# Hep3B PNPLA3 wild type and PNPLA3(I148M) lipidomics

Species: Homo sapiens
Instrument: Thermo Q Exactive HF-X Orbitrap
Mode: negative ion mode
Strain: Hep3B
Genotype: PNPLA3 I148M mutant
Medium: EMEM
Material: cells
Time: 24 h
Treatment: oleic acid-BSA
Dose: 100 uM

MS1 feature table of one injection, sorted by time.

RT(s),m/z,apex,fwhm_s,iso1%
1197,224.880,7.9e4,22,-
1197,594.591,7.8e4,91,-
1197,271.228,4.9e4,85,-
1197,291.160,4.1e4,6,-
1197,525.470,3.9e4,8,-
1197,309.171,3.9e4,6,-
1198,949.750,2.3e5,5,61
1198,286.027,2.3e5,35,-
1198,220.877,1.4e5,39,-
1198,248.927,5.9e4,27,-
1199,1478.008,2.2e5,13,86
1199,250.108,1.2e5,18,-
1199,247.820,1.1e5,18,-
1199,460.118,4.4e4,20,-
1199,714.503,4.3e4,7,75
1200,1481.027,1.3e5,12,92
1200,569.514,6.6e4,27,45
1200,357.011,6.1e4,35,-
1200,290.865,4.3e4,9,-
1201,639.593,1.2e5,26,-
1201,464.955,4.9e4,13,-
1201,472.917,4.8e4,7,-
1201,410.966,4.1e4,12,-
1201,431.030,4.1e4,9,-
1201,260.916,4.0e4,21,-
1201,206.942,3.9e4,28,-
1201,396.891,3.7e4,13,-
1202,249.036,1.9e5,12,-
1202,229.905,5.7e4,17,-
1202,513.433,4.6e4,29,-
1202,367.960,3.9e4,11,-
1203,274.976,1.7e5,8,-
1203,737.581,5.7e4,8,-
1203,273.980,4.9e4,9,-
1203,606.947,4.4e4,5,-
1203,1519.978,4.3e4,12,-
1203,723.685,3.8e4,9,-
1203,241.996,3.8e4,15,-
1204,593.588,1.8e5,90,-
1204,735.581,1.2e5,5,-
1204,514.893,1.1e5,7,-
1204,442.894,9.5e4,7,-
1204,470.972,8.4e4,8,-
1204,248.931,6.5e4,11,-
1204,715.613,6.1e4,6,-
1204,510.881,6.0e4,4,-
1204,471.404,5.3e4,67,-
1204,288.140,5.0e4,71,-
1204,610.561,4.4e4,22,-
1204,556.880,4.4e4,5,-
1204,597.546,3.9e4,27,-
1204,213.910,3.7e4,13,-
1204,202.928,2.6e5,59,-
1204,504.936,1.9e5,7,-
1204,536.884,1.3e5,8,-
1204,374.906,9.9e4,8,-
1204,656.885,9.0e4,5,-
1204,588.897,8.8e4,7,-
1204,538.959,8.0e4,10,-
1204,436.949,6.1e4,7,-
1204,386.940,5.3e4,24,-
1204,668.626,4.8e4,36,-
1204,719.586,4.4e4,5,-
1204,798.606,4.3e4,4,-
1204,376.903,4.2e4,6,-
1205,308.916,5.4e4,32,-
1205,401.925,5.1e4,8,-
1205,514.454,4.2e4,21,-
1206,635.635,1.2e5,80,47
1207,622.623,7.3e4,61,-
1208,942.849,7.9e4,5,78
1208,291.033,3.8e4,7,-
1209,941.737,4.1e4,4,-
1210,227.967,4.7e4,14,-
1211,977.781,3.5e5,6,72
1211,925.750,2.9e5,6,72
1211,243.947,4.0e4,39,-
1212,248.891,8.1e4,5,-
1212,899.734,4.1e4,5,-
1213,856.763,4.9e4,4,-
1213,242.176,6.1e4,30,-
1214,226.966,2.4e5,84,-
1214,849.719,1.9e5,5,54
1214,404.929,1.2e5,27,-
1214,891.721,5.4e4,8,-
1214,892.726,5.4e4,6,53
1214,217.000,5.0e4,11,-
1215,215.004,7.4e4,13,-
1215,268.954,4.8e4,28,-
1216,1003.797,1.7e5,5,93
1216,225.007,1.2e5,11,-
1217,299.026,4.4e4,16,-
1217,257.052,4.1e4,14,-
1218,977.781,2.5e5,5,76
1219,285.909,5.9e4,24,-
1219,228.963,4.9e4,53,-
1220,805.579,4.6e4,30,-
1220,251.092,3.9e4,37,-
1221,249.028,1.4e5,12,-
1221,303.913,6.6e4,5,-
